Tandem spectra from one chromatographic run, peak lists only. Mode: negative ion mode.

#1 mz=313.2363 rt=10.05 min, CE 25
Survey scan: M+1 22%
<Mz>75.0070 78.9269 91.0204 110.9418 124.9664 255.2296 269.2106 295.2249 313.2361</Mz>
<h>385 33 102 41 34 104 72 58 999</h>

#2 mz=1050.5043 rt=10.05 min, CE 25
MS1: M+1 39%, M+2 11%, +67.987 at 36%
<Mz>110.9374 112.9839 136.9090 168.0498 180.8975 180.9709 202.8718 248.8965 248.9579 454.9079 700.0928</Mz>
<h>59 999 80 75 80 137 58 57 184 57 67</h>

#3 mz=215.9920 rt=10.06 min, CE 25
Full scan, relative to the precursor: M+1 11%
<Mz>144.0073 215.9916</Mz>
<h>22 999</h>

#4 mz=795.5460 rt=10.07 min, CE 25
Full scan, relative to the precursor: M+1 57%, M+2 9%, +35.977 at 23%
<Mz>86.9247 121.8486 198.1881 255.2318 256.2349 281.2469 282.2507 745.5554</Mz>
<h>85 74 66 382 152 999 455 738</h>

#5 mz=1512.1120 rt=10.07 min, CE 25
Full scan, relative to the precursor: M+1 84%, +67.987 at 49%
<Mz>82.2511 103.9922 112.0052 168.0375 186.3487 255.2305 301.5413 316.1562 715.5697 716.5790 717.5776 718.5317 765.1389 972.5489</Mz>
<h>138 128 167 126 136 999 626 129 205 170 168 844 174 145</h>

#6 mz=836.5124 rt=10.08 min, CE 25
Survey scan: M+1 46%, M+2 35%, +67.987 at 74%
<Mz>102.9551 119.1447 164.1151 268.8667 283.2619 303.0665 513.6979 631.8668</Mz>
<h>999 88 81 101 134 76 89 102</h>

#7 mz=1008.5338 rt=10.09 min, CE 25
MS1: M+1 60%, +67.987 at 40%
<Mz>112.9838 180.9711 248.9585</Mz>
<h>999 117 65</h>

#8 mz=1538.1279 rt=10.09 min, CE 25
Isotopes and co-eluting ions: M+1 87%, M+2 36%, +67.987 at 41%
<Mz>98.2687 104.0944 144.8959 228.8762 228.8986 244.8419 255.2307 281.2156 281.2454 715.5702 716.5687 717.5810 718.5364 744.5493 877.2160 952.7661 1356.3466</Mz>
<h>102 96 127 129 121 103 999 102 641 260 301 258 411 568 116 114 98</h>

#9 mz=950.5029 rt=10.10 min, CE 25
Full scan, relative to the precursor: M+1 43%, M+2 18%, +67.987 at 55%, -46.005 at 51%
<Mz>102.9471 146.9368 190.9267</Mz>
<h>347 999 552</h>

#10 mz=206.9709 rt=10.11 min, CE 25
<Mz>118.9913 162.9810 206.9709</Mz>
<h>168 999 429</h>

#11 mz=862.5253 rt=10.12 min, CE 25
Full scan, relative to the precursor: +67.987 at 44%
<Mz>83.9337 102.9550 152.9944 281.2453 311.2935 327.2350 447.2877 744.5344 775.5262</Mz>
<h>42 999 66 44 140 52 127 44 87</h>

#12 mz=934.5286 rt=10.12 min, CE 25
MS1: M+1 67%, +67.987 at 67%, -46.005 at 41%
<Mz>118.9644 146.9593 174.9543</Mz>
<h>40 312 999</h>

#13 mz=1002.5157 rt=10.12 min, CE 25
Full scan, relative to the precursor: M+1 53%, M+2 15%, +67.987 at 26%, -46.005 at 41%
<Mz>146.9590 174.9543 242.9410</Mz>
<h>96 999 108</h>

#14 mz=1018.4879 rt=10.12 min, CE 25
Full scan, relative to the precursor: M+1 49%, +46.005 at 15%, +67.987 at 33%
<Mz>102.9470 146.9368 190.9267 338.2477 513.4679 632.9780 676.0963</Mz>
<h>279 925 999 92 114 117 87</h>

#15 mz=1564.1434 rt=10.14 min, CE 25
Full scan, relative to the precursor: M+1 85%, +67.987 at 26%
<Mz>255.2313 281.2466 480.3062 744.5508 804.5688</Mz>
<h>324 999 58 886 46</h>

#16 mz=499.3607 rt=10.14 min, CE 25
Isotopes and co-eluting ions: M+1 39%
<Mz>97.0646 116.9721 124.8702 125.0953 165.1688 176.1953 187.0954 197.9606 220.8296 230.8098 243.1217 255.2307 260.2947 261.1328 305.1121 499.3627</Mz>
<h>80 80 74 999 75 76 534 81 75 119 365 930 72 499 76 370</h>

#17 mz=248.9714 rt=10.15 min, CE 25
<Mz>112.9838 248.9713</Mz>
<h>25 999</h>

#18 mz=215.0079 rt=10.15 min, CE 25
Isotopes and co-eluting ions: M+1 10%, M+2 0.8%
<Mz>214.9589 215.0079 215.0562 215.1271</Mz>
<h>6 999 8 5</h>

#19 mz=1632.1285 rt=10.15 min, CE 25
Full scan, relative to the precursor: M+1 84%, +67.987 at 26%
<Mz>77.0321 80.3215 88.6332 99.6069 104.7939 112.9838 168.0378 281.2470 301.5280 343.6634 578.9228 744.5515 1030.4139 1572.8850</Mz>
<h>45 50 46 42 43 999 58 177 108 53 54 72 49 55</h>

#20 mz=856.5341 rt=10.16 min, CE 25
<Mz>96.9584 168.0409 259.2418 260.2449 283.2622 284.2656 285.2691 303.2308 304.2343 305.2374 508.3378 509.3391 795.5692 796.5734</Mz>
<h>246 44 59 55 419 319 60 999 882 173 59 90 277 461</h>

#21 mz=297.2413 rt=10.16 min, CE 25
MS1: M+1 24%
<Mz>253.2142 297.2412</Mz>
<h>25 999</h>

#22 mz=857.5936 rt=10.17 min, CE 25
<Mz>96.9583 144.8895 168.0407 259.2400 260.2439 283.2622 284.2663 285.2687 303.2308 304.2344 304.2749 305.2370 306.2408 509.3410 510.3453 795.5776 796.5745 797.5779</Mz>
<h>519 41 57 41 57 333 310 185 732 999 43 476 67 87 84 47 277 484</h>

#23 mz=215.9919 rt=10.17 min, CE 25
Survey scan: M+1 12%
<Mz>144.0071 215.9917</Mz>
<h>23 999</h>

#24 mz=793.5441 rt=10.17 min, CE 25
<Mz>140.0103 196.0361 231.1981 283.2675 284.2714 285.2731 286.2737 327.2309 328.2344 329.2381 330.2423 462.2927 481.3091 482.3118 483.3141 572.4485 793.5444</Mz>
<h>105 121 51 462 648 444 97 554 999 614 247 61 96 218 93 55 915</h>

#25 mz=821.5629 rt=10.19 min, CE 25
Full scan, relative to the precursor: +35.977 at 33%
<Mz>110.9340 135.1600 217.0610 296.9925 303.2308 408.3327 646.9808</Mz>
<h>790 634 890 593 999 617 674</h>

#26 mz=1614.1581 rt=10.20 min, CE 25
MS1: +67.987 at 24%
<Mz>110.9254 243.3799 245.7407 255.2314 259.2407 281.2463 281.2794 283.2622 301.5480 303.2310 508.3382 601.0393 744.5527 794.5645 967.3490</Mz>
<h>46 43 44 259 55 876 63 282 289 999 113 46 776 703 49</h>

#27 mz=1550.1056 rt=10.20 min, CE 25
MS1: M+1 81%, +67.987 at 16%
<Mz>84.8326 94.7306 95.4101 111.6707 137.1003 177.3938 230.2664 283.2346 283.2681 327.2309 480.3044 544.1699 790.3843 790.5351 841.3482 852.2339 1060.1150 1099.9094</Mz>
<h>57 52 66 64 52 60 66 149 454 878 153 62 70 999 56 64 60 60</h>

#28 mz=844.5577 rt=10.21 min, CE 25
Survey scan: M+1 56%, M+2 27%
<Mz>229.8243 259.2389 283.2629 303.2309 508.3380 794.5652</Mz>
<h>53 56 395 999 107 495</h>

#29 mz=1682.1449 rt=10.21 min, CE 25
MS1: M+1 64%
<Mz>112.9840 126.2108 164.3038 199.3080 204.1618 210.4583 231.6141 670.1110 989.9376</Mz>
<h>999 195 185 220 190 215 240 254 220</h>

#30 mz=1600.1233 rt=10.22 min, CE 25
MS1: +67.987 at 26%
<Mz>140.0099 196.0355 229.1947 283.2354 283.2681 301.5260 327.2308 480.3069 790.5349 791.5403</Mz>
<h>44 40 52 153 542 42 999 160 828 81</h>

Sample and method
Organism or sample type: Mus musculus
Acquired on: Thermo Q Exactive Plus Orbitrap
Time: 16 weeks
Material: liver
Genotype: LBP overexpression knock-in (LBP KI/KI)
Treatment: normal diet
Method: negative mode, reversed phase C18
Sample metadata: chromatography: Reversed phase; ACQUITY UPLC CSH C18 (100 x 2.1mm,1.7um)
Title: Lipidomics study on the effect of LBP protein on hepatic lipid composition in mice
